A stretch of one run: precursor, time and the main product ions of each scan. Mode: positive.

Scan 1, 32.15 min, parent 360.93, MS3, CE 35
342.2531  76
340.1093  61
275.0902  28
213.9148  100
198.9359  85

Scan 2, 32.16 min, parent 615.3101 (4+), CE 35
1994.6212  28
1990.9921  15
1990.0847  52
1986.4866  18
815.7089  13
806.6138  17
761.8793  40
755.7973  16
742.7512  89
736.6052  16
709.0633  96
703.2711  24
685.2682  17
606.6830  53
599.9152  20
596.8522  73
592.4377  100
589.9965  24
587.7122  19
585.7235  60
571.7438  15
406.5732  14

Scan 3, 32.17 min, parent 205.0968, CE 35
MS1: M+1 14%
188.0210  100

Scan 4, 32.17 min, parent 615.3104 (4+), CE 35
1991.3635  23
1976.7579  39
1965.3356  12
1962.2491  34
1957.9076  12
1866.4679  30
1839.9983  24
824.5898  12
795.2045  13
761.7870  46
742.6194  97
736.8815  15
709.2130  100
702.9996  30
684.9702  16
656.9594  16
606.6641  35
596.8362  50
592.4171  80
589.8503  21
585.5017  36
557.4997  14

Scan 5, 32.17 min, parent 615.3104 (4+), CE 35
1999.3357  30
1989.1823  22
1976.7722  22
1969.3910  27
1960.9425  22
1949.2512  20
1934.4911  63
1896.9763  18
1882.8175  18
1779.9225  28
815.5916  16
764.7515  15
762.4948  27
761.6247  26
742.7684  78
709.1454  100
685.5779  15
684.6548  20
596.8732  48
595.5132  17
592.5349  63
585.6097  54

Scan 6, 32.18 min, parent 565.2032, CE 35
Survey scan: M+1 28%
556.7659  3
555.6918  2
546.9462  7
546.0362  5
538.1964  6
524.2282  5
523.4752  5
521.3935  4
520.5939  5
513.8494  2
510.2153  6
505.1688  3
483.5145  2
482.7276  3
440.9894  4
435.1348  5
432.8511  3
403.1303  2
361.0017  6
301.1043  2
205.0967  100
188.0549  50

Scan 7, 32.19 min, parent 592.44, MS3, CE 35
575.5193  19
562.7343  41
553.2220  100
492.6961  19
456.4633  31
408.5291  13
355.3237  36
247.6634  7

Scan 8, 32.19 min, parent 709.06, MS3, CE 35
697.2341  100
693.5168  16
685.2095  26
679.3143  35
672.0316  15
671.2293  26
670.4799  58
665.8663  19
664.5390  23
660.2320  27
659.4658  19
657.2376  21
651.1008  17
643.4033  23
641.4313  19
624.9155  23
620.5934  12
593.8810  40
470.3311  36
434.8353  21
406.1783  13
392.4450  47

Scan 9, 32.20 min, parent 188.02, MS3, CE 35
169.9317  4
145.9916  100
144.0020  11

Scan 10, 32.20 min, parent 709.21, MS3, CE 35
701.2382  48
699.8858  100
685.0457  28
678.5338  16
671.5623  7
664.8058  30
659.1408  43
653.5957  38
650.2667  20
641.5298  25
627.0031  77
621.0745  8
620.1431  23
619.2184  36
608.8287  15
573.1097  18
526.3416  8
473.4443  9
470.4630  14
456.4231  32
355.6304  17
334.0397  17

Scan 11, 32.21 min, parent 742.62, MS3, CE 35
733.4850  24
730.4810  100
728.0582  84
709.4196  24
707.9631  11
705.6708  50
699.5532  35
698.8032  40
685.1450  20
664.6004  10
656.6974  28
655.3817  13
643.8698  38
640.8909  37
607.5245  22
570.6010  25
354.2163  28
229.2253  10

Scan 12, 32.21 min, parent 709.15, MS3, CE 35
699.5305  28
697.2239  100
693.8170  35
685.9420  76
678.6249  31
676.1557  67
673.9002  34
672.6099  37
670.5547  25
660.4907  85
650.8721  43
649.0892  25
642.5768  42
620.2941  62
619.2230  23
615.5828  39
581.2695  49
565.6633  23
543.6769  36
498.9694  63
470.6363  65
406.4427  28

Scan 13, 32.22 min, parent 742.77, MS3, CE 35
734.7200  15
730.8407  100
727.4897  52
725.0283  8
720.0883  10
717.4505  7
710.5998  34
709.9317  23
699.3421  11
697.6845  10
684.8464  17
679.7018  7
671.4785  33
665.2990  21
653.6004  33
643.9777  45
487.3639  7
450.4847  17
421.2686  10
385.3235  9
353.8867  15
321.2390  12

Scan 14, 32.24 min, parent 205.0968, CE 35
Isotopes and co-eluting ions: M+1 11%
188.0252  100

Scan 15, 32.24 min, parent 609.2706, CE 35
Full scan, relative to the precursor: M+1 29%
598.1684  6
597.1420  4
591.4068  15
590.1013  3
580.3420  9
573.1347  7
461.2325  3
403.0037  3
224.9673  23
207.0735  9
204.9855  100
188.0887  52

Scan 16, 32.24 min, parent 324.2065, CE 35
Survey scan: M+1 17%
268.1665  100
212.1426  2

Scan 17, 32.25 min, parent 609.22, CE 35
596.7797  2
592.3732  3
591.1667  7
590.1638  3
581.0087  3
573.2282  2
405.1909  4
386.6954  7
242.9471  2
225.0334  9
207.0133  6
205.0554  100
189.0546  2
188.0401  25

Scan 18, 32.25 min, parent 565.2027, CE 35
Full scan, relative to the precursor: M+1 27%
557.0522  7
555.9715  7
554.2018  3
552.8570  7
551.5176  3
547.2454  5
546.5326  3
522.2802  18
516.0602  7
502.2407  2
500.9787  5
484.5779  3
467.1288  3
433.2188  3
416.9586  7
360.8987  13
342.9347  2
341.2005  2
205.0717  100
199.1205  5
188.0146  31
181.1701  3

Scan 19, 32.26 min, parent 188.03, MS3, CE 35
170.0154  3
145.9727  100
144.0301  11

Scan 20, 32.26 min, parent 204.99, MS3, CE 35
187.9828  100

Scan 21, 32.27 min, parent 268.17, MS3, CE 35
252.1943  8
212.1285  100

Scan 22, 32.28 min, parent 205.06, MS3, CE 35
188.0067  100

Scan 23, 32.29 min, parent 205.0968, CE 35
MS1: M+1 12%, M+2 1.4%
188.0309  100

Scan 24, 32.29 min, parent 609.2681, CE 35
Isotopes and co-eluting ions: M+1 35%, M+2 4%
600.6526  4
597.5562  4
590.9695  9
579.2263  3
573.4786  2
504.3117  4
485.9216  2
386.9650  7
224.9369  13
207.1455  11
205.0598  100
187.9466  28

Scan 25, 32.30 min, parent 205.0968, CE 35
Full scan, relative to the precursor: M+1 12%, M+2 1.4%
189.0037  100
188.3710  9

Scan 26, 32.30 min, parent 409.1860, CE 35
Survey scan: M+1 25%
395.0241  12
391.1417  9
387.9284  7
373.0929  4
360.7919  9
280.1299  45
279.2206  22
262.9392  2
262.1041  21
205.0668  100
203.1115  5
188.0636  28
130.0030  3

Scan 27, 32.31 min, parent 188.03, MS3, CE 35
170.0292  3
145.9628  100
144.0173  9

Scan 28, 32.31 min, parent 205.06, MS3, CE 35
188.0851  100

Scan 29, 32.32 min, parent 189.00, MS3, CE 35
171.1542  3
146.9734  100
146.0391  30
144.9030  14

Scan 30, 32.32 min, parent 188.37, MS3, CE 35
171.1104  5
146.9613  100
145.9720  28
145.0857  11
144.3396  4

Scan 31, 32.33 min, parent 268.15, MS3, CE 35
252.1429  5
212.0549  100

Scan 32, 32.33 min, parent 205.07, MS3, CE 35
188.0944  100

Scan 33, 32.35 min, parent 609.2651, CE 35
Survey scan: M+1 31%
598.4687  32
591.1310  24
580.9042  17
573.8058  13
524.9724  7
504.1236  12
501.9058  4
404.8464  6
387.0967  10
334.3439  4
312.0620  3
225.0969  37
206.9577  25
205.0920  100
189.2260  12
187.9866  54

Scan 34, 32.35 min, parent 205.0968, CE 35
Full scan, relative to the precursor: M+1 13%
188.9593  100

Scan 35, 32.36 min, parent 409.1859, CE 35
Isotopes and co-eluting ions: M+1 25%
391.1665  7
280.2075  39
279.0953  13
263.0963  5
262.0577  6
205.0441  100
188.0770  21

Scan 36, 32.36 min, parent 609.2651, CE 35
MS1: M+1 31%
601.4590  4
592.1390  11
591.1460  12
582.9660  4
578.1256  3
529.8724  5
504.1312  2
492.9890  2
460.2455  4
444.8582  3
404.8137  3
386.7310  4
355.2974  2
281.2065  3
226.0794  5
225.0278  41
208.0045  5
207.1165  21
206.0801  18
204.9521  100
189.0472  13
188.0916  34

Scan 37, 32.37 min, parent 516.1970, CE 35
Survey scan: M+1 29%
507.7033  3
506.8156  8
503.1793  7
500.8141  2
498.1352  8
467.2885  3
443.8251  2
401.1841  15
312.1730  2
231.0981  3
204.9810  100
187.9799  39

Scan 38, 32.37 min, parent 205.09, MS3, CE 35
188.0684  100

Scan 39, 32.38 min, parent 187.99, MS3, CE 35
146.0415  100
144.0650  10

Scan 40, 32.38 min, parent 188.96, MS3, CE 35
171.0245  4
147.0534  100
146.0118  24
145.0042  12
144.1982  2

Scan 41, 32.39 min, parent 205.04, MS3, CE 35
188.0493  100

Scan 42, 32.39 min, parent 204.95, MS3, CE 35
188.1037  100

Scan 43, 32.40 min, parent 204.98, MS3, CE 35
188.0981  100

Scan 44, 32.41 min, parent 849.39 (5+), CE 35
1994.3298  6
1992.9110  10
1992.1379  6
1990.1350  8
1981.4503  7
1951.8254  7
1937.4845  5
1154.6290  13
1031.6350  100
1027.3699  26
1026.7507  8
1022.9432  8
1006.8750  55
1002.3887  64
999.9529  6
985.0864  19
825.4617  26
823.1113  9
821.9285  28
817.2369  6
805.7020  11
802.1334  20

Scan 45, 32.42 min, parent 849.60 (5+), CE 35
1990.0790  7
1987.1980  7
1966.3479  9
1960.9808  29
1943.8107  31
1939.0380  7
1919.8782  11
1875.1956  13
1856.8502  8
1031.7455  100
1027.8346  7
1027.1770  26
1007.0753  35
1002.5958  36
1001.9404  17
997.8930  6
985.3192  23
825.9567  6
822.0632  21
805.8055  9
802.2720  14
781.5808  7

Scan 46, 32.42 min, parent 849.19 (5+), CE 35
1998.0521  37
1991.9460  15
1989.9286  11
1984.6449  75
1981.0946  11
1975.8163  11
1956.7297  31
1945.9998  41
1933.8798  39
1923.2483  18
1899.2351  16
1155.0146  10
1031.7864  100
1027.1365  47
1023.0312  11
1006.9080  56
1002.3200  22
998.2302  11
985.2097  17
825.5473  54
821.9138  37
802.1862  17

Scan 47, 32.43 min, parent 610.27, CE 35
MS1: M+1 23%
591.9888  7
591.0236  13
589.5059  8
583.6917  6
577.7520  7
576.9172  8
566.9036  3
565.3573  5
560.6757  3
530.3821  3
406.0045  3
404.7063  10
402.9935  3
387.0507  7
225.9140  5
224.9691  14
208.0657  6
207.0534  31
206.0040  37
205.0077  100
188.9782  15
188.0311  38

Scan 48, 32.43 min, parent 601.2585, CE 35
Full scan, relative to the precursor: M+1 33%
558.1588  3
397.1986  4
378.9649  12
205.0301  100
188.0171  35

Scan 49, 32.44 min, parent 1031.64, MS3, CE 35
1018.2546  27
1015.4261  22
1009.4282  25
1006.7144  68
1002.6392  100
1000.0281  20
998.7899  89
992.6748  31
991.9441  37
987.4543  25
982.1471  18
981.1687  39
980.4480  89
976.4730  25
967.4348  37
949.9265  24
948.9716  22
936.9625  34
932.7443  19
908.5627  27
842.8853  74
782.1770  17

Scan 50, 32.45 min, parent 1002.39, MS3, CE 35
975.8602  70
973.4609  58
964.9058  11
952.6273  74
948.9033  54
943.3842  49
879.8323  100
869.0323  30
839.6934  19
718.4315  5
669.3199  22
647.2425  12
438.4606  40

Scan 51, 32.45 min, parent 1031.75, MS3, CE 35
1018.3362  52
1014.2617  23
1006.8302  100
1003.0000  39
1002.3497  71
1000.9156  31
1000.2765  27
995.6487  29
987.5680  27
986.1826  24
982.2712  30
980.2421  64
973.8367  30
961.7245  58
955.6807  34
944.0009  25
939.1322  30
935.3423  25
925.8586  26
882.5570  56
842.6245  73
633.5712  37

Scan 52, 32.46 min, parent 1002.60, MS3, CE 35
990.4629  8
989.6831  45
983.4827  23
980.8237  100
975.9147  20
974.8829  87
973.5073  40
948.3325  7
947.5170  61
937.0485  73
916.0686  46
910.1005  52
902.9486  16
896.6420  33
843.2733  31
808.5563  46
788.4816  28
716.4764  17
528.6263  36
455.6616  16

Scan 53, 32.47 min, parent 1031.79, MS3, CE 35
1018.4164  92
1014.6262  59
1013.8177  53
1005.5621  78
998.3566  90
992.5500  95
989.0720  52
982.9259  86
982.1812  48
977.6509  98
961.8152  78
944.5459  64
943.3893  77
928.7158  75
927.7539  83
917.5024  75
914.5756  54
893.1659  51
842.9979  79
816.5134  60
799.8163  56
676.3130  100

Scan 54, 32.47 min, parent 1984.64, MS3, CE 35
1983.0725  45
1981.5627  13
1978.2520  23
1976.4456  4
1975.4160  23
1973.4541  29
1966.7390  11
1965.2747  3
1961.3298  26
1959.5908  6
1956.1013  100
1952.9368  64
1942.2673  67
1927.3447  22
1921.8406  69
1910.4304  12
1904.0742  60
1898.4434  5
1872.8049  13
1870.5203  4
1847.7688  37
1752.7671  7

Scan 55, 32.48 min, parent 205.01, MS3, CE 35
188.1038  100

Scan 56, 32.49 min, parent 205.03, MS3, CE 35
188.0044  100

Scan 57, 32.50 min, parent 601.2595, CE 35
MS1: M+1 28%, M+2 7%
592.1644  5
582.4836  5
439.3486  2
396.9835  3
379.0928  11
361.0875  3
205.0792  100
188.0999  33

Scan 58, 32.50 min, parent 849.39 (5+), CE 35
1990.2894  41
1971.1232  19
1965.2249  74
1960.7992  25
1958.2875  39
1952.6005  11
1948.4392  61
1906.6503  13
1155.4814  8
1154.6063  15
1043.2920  9
1031.6011  100
1027.0967  30
1023.0021  12
1007.1456  30
1006.3665  10
1002.3655  48
984.9588  11
825.7013  26
822.3305  15
821.6908  26
805.7256  8

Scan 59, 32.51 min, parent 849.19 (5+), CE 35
1999.2159  4
1996.5243  28
1994.5924  49
1992.0687  9
1989.7416  12
1987.6594  100
1976.2751  5
1971.5380  4
1970.2313  13
1963.2653  4
1934.7343  81
1919.3903  22
1903.2947  17
1872.8534  3
1220.3771  4
1031.6683  28
1027.2007  12
1006.7871  8
1002.3416  18
866.4501  3
821.8470  13
802.0562  8

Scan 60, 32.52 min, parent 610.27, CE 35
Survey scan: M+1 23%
592.8633  3
592.1473  7
591.1427  22
552.8642  3
481.2103  2
404.9121  2
386.8204  8
225.9621  5
224.9229  25
208.1999  3
207.0133  21
206.0844  13
205.0320  100
188.9986  9
188.0776  32

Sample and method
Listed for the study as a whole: food metagenome, blank sample
Acquired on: LTQ-FT (Thermo Fisher Scientific)
This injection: organism: food metagenome; food: Tofu
Data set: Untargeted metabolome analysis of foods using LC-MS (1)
